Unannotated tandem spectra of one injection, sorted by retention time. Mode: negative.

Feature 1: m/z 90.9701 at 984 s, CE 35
strong (>30%): 90.970
medium (5-30%): 74.990 50.002
weak (<5%): 64.018 54.062

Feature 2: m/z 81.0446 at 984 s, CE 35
strong (>30%): 81.045
medium (5-30%): 65.013
weak (<5%): 79.086 78.958 64.018 63.961

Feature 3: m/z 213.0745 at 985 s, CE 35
strong (>30%): 213.078
medium (5-30%): 149.116 147.100 64.969 63.961
weak (<5%): 157.015 156.012 148.112 146.097 142.004 141.001 137.046 136.043 93.053 92.049 66.965 65.968

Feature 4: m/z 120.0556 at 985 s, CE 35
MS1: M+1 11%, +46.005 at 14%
strong (>30%): 120.056
medium (5-30%): 94.992
weak (<5%): 105.032 93.984 93.045 93.008 79.029 73.043 72.966 65.013 64.989 63.966 61.987

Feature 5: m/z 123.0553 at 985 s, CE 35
strong (>30%): 123.055 81.045
medium (5-30%): 96.044 95.060 95.024 82.029 79.029 68.013 66.009 65.013 64.018 60.992 58.029 56.995
weak (<5%): 110.886 95.960 93.045

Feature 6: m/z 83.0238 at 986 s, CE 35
strong (>30%): 83.024
weak (<5%): 68.000 65.013

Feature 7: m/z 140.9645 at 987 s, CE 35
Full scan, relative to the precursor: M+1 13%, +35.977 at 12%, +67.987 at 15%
strong (>30%): 74.993
medium (5-30%): 63.961

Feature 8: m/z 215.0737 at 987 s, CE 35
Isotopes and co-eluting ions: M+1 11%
strong (>30%): 215.074 148.961
medium (5-30%): 192.951 174.940 149.116 147.100 144.008 144.000 66.965 65.957
weak (<5%): 188.954 159.011 142.997 139.042 138.039 93.053 92.049 74.993

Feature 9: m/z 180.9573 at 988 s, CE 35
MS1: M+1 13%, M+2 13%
strong (>30%): 140.965 74.993
medium (5-30%): 158.975

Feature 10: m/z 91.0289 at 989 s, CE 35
strong (>30%): 91.029 74.990
medium (5-30%): 50.002
weak (<5%): 82.932 64.018 59.966

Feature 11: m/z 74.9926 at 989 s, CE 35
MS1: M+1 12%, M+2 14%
strong (>30%): 74.993
weak (<5%): 59.966

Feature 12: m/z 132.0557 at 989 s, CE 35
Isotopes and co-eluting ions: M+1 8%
strong (>30%): 132.056 91.029 67.029
medium (5-30%): 105.045 81.045 65.013 64.018
weak (<5%): 93.000

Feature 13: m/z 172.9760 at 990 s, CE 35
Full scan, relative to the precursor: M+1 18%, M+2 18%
strong (>30%): 172.976 154.959 132.983 90.970 74.993
medium (5-30%): 154.948 146.035 132.056 91.029 65.013
weak (<5%): 133.984 119.024

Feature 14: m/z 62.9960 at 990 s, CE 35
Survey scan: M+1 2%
strong (>30%): 62.996
weak (<5%): 60.992

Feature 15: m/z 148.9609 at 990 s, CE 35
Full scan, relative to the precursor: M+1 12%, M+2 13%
strong (>30%): 148.961 74.993
weak (<5%): 106.040

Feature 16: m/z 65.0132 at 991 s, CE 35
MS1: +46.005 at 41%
strong (>30%): 65.013
weak (<5%): 64.969 64.006

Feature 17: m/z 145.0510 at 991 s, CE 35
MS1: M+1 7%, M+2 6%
strong (>30%): 145.051 118.040
medium (5-30%): 100.925 77.013 65.013

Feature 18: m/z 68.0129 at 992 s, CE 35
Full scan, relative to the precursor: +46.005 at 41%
strong (>30%): 68.013 50.002
weak (<5%): 65.997

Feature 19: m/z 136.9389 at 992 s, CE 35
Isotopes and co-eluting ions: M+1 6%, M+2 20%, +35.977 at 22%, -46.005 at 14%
strong (>30%): 136.939
medium (5-30%): 78.958
weak (<5%): 110.035 109.040 99.998 93.033 67.029

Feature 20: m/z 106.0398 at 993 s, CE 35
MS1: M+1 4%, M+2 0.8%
strong (>30%): 106.040
medium (5-30%): 65.013 64.018
weak (<5%): 79.029

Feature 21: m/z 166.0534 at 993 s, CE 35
strong (>30%): 166.054 79.956
medium (5-30%): 124.051
weak (<5%): 139.051 122.032 97.040 82.040 81.045 80.964

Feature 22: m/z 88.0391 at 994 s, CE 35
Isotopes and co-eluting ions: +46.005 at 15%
strong (>30%): 88.039
medium (5-30%): 78.928 70.958

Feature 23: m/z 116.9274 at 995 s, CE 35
strong (>30%): 116.927
medium (5-30%): 99.925 90.009 73.028
weak (<5%): 99.008 90.970

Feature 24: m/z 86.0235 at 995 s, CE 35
strong (>30%): 86.024
medium (5-30%): 82.995 79.054 58.966

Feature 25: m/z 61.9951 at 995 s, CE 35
strong (>30%): 61.995 61.987
weak (<5%): 60.992

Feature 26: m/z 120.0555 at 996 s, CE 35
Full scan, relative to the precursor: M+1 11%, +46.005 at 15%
strong (>30%): 120.056
medium (5-30%): 94.992
weak (<5%): 105.032 93.044 93.008 79.086 79.029 65.997 65.013 61.987

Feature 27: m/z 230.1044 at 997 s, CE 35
strong (>30%): 230.105 218.786 216.897 190.974 190.918 148.961 74.993
medium (5-30%): 225.942 203.936 174.941 172.898 170.211 158.007 133.155 79.080 76.990

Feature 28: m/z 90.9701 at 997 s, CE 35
strong (>30%): 90.970
medium (5-30%): 74.990
weak (<5%): 64.018 50.002

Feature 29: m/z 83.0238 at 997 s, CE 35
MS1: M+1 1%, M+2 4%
strong (>30%): 83.024
weak (<5%): 65.013

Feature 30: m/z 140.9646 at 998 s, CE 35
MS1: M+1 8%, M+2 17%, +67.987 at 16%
strong (>30%): 74.993
medium (5-30%): 63.961

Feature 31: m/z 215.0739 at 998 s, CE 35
strong (>30%): 215.074 148.961
medium (5-30%): 192.951 174.941 149.116 147.100 144.000 66.965 65.957
weak (<5%): 188.954 159.011 144.008 142.996 138.039 93.053 92.049 74.993

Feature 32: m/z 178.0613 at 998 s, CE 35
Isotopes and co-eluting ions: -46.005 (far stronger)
strong (>30%): 138.936 137.940 61.987
medium (5-30%): 178.061 135.056 121.146 121.039 119.024 109.039 94.929 86.988 83.120 82.040 75.891 67.029 65.997

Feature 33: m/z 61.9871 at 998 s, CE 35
strong (>30%): 61.995 61.987
weak (<5%): 60.992

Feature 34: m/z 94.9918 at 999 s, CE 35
strong (>30%): 94.992 76.969

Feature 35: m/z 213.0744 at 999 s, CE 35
strong (>30%): 213.078
medium (5-30%): 149.116 147.100 64.969 63.961
weak (<5%): 157.015 156.012 148.112 146.097 142.004 141.001 137.046 136.043 93.053 92.049 65.968

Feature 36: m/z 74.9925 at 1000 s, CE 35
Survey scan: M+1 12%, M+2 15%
strong (>30%): 74.993
weak (<5%): 59.966

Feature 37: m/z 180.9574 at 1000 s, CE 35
strong (>30%): 140.965 74.993
medium (5-30%): 158.975
weak (<5%): 180.957

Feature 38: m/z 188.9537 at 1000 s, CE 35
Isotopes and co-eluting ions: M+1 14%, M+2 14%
strong (>30%): 148.961
medium (5-30%): 188.954 174.940 147.067 106.040 90.970 74.993

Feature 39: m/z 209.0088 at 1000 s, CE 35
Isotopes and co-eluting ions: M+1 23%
strong (>30%): 165.019 121.028
medium (5-30%): 168.960 152.917
weak (<5%): 94.992

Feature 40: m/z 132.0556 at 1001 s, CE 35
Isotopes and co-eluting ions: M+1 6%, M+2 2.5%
strong (>30%): 132.056 105.045 91.029 67.029
medium (5-30%): 81.045 65.013 64.018
weak (<5%): 90.034

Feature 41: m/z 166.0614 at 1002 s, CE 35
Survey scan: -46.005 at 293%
strong (>30%): 79.956
medium (5-30%): 139.050 124.051 122.032 97.040 82.040 81.045
weak (<5%): 109.040 90.009 80.964

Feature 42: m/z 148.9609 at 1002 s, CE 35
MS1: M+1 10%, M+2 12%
strong (>30%): 148.961 74.993
weak (<5%): 106.040

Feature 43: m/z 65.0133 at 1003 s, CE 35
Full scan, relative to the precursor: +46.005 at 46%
strong (>30%): 65.013
weak (<5%): 64.969 64.005

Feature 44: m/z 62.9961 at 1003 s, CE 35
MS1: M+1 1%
strong (>30%): 62.996

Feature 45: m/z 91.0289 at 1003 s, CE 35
strong (>30%): 91.029
medium (5-30%): 74.990 50.002
weak (<5%): 65.013 64.018 59.966

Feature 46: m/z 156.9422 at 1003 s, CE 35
strong (>30%): 90.970
medium (5-30%): 130.040 93.053 74.993

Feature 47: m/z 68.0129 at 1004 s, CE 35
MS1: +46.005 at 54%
strong (>30%): 68.013 50.002
weak (<5%): 65.997

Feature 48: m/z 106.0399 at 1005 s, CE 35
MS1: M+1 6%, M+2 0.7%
strong (>30%): 106.040
medium (5-30%): 65.013 64.018
weak (<5%): 79.029

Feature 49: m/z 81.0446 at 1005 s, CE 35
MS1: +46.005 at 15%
strong (>30%): 81.045
medium (5-30%): 65.013
weak (<5%): 78.958 64.018 62.037

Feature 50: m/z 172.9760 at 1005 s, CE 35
strong (>30%): 172.976 154.959 132.983 90.970 74.993
medium (5-30%): 154.948 146.035 132.056 119.024 91.029 65.013
weak (<5%): 146.072 81.044 67.029

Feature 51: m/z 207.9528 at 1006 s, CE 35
strong (>30%): 207.953
medium (5-30%): 133.984 121.028 74.993
weak (<5%): 181.051 151.855 141.001 134.981 50.050

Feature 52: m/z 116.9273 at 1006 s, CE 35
strong (>30%): 116.927
medium (5-30%): 99.925 90.009 73.028
weak (<5%): 90.970

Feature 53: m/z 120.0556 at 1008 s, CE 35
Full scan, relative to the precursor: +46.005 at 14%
strong (>30%): 120.056
medium (5-30%): 94.992
weak (<5%): 105.032 101.907 96.964 93.008 79.055 79.029 65.997 65.013 61.987

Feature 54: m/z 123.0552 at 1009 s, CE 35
strong (>30%): 123.055 82.029 81.045
medium (5-30%): 96.044 95.060 94.992 82.040 65.013 64.018 60.992 58.029 56.995
weak (<5%): 102.905 95.013 67.029

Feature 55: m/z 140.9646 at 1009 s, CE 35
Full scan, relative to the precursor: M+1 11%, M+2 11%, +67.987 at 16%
strong (>30%): 74.993
medium (5-30%): 63.961

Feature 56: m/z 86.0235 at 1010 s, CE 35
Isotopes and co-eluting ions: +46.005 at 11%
strong (>30%): 86.024
medium (5-30%): 82.684 79.085 72.403 61.744 61.032 50.357

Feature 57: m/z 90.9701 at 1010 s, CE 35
strong (>30%): 90.970
medium (5-30%): 74.990
weak (<5%): 66.884 59.966 50.002

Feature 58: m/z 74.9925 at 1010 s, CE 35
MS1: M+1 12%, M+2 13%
strong (>30%): 74.993
weak (<5%): 59.966

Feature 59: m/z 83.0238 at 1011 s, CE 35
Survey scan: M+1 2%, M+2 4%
strong (>30%): 83.024
weak (<5%): 65.013 56.000

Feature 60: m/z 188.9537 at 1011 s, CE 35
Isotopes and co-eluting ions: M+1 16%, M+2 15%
strong (>30%): 148.961
medium (5-30%): 188.954 174.940 90.970 74.993
weak (<5%): 132.983 106.040

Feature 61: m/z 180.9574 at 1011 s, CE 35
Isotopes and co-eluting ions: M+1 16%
strong (>30%): 140.965 74.993
medium (5-30%): 158.975
weak (<5%): 180.957

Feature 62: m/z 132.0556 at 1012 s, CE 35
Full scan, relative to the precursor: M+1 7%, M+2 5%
strong (>30%): 132.056 91.029 67.029
medium (5-30%): 105.045 81.045 74.993 65.013 64.018
weak (<5%): 93.000 77.013

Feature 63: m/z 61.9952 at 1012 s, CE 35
strong (>30%): 61.995 61.987
weak (<5%): 60.992

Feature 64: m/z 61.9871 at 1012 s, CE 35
strong (>30%): 61.995 61.987
weak (<5%): 60.992

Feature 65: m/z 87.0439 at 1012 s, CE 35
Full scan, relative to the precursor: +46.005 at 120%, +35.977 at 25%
strong (>30%): 87.044
weak (<5%): 79.061 75.944 75.942

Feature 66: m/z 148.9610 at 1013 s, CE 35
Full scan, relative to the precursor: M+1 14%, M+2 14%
strong (>30%): 148.961 74.993
weak (<5%): 106.040

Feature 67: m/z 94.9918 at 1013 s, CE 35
strong (>30%): 94.992 76.969

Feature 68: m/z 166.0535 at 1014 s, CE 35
strong (>30%): 166.054 79.956
medium (5-30%): 124.050
weak (<5%): 123.055 122.032 97.040 82.040 81.045 80.964 65.013

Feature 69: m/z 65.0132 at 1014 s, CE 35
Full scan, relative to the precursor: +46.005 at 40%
strong (>30%): 65.013
weak (<5%): 64.969 64.006

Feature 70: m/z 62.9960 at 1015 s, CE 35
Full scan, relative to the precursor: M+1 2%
strong (>30%): 62.996
weak (<5%): 60.992

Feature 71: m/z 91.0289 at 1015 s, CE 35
strong (>30%): 91.029 74.990
medium (5-30%): 64.018 50.002
weak (<5%): 59.966 54.011

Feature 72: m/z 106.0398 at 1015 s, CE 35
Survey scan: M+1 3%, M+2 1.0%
strong (>30%): 106.040
medium (5-30%): 65.013 64.018

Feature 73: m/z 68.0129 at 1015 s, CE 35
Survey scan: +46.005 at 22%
strong (>30%): 68.013 50.002
weak (<5%): 65.997

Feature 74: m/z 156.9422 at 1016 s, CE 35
strong (>30%): 90.970
medium (5-30%): 130.040 93.053 74.993

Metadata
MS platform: Q Exactive
Run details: run type: pooled QC; method: HILIC negative mode DDA; chromatography: HILIC; SeQuant ZIC- pHILIC (150 x 2.1mm,5um); material: Marine particulate matter
Title: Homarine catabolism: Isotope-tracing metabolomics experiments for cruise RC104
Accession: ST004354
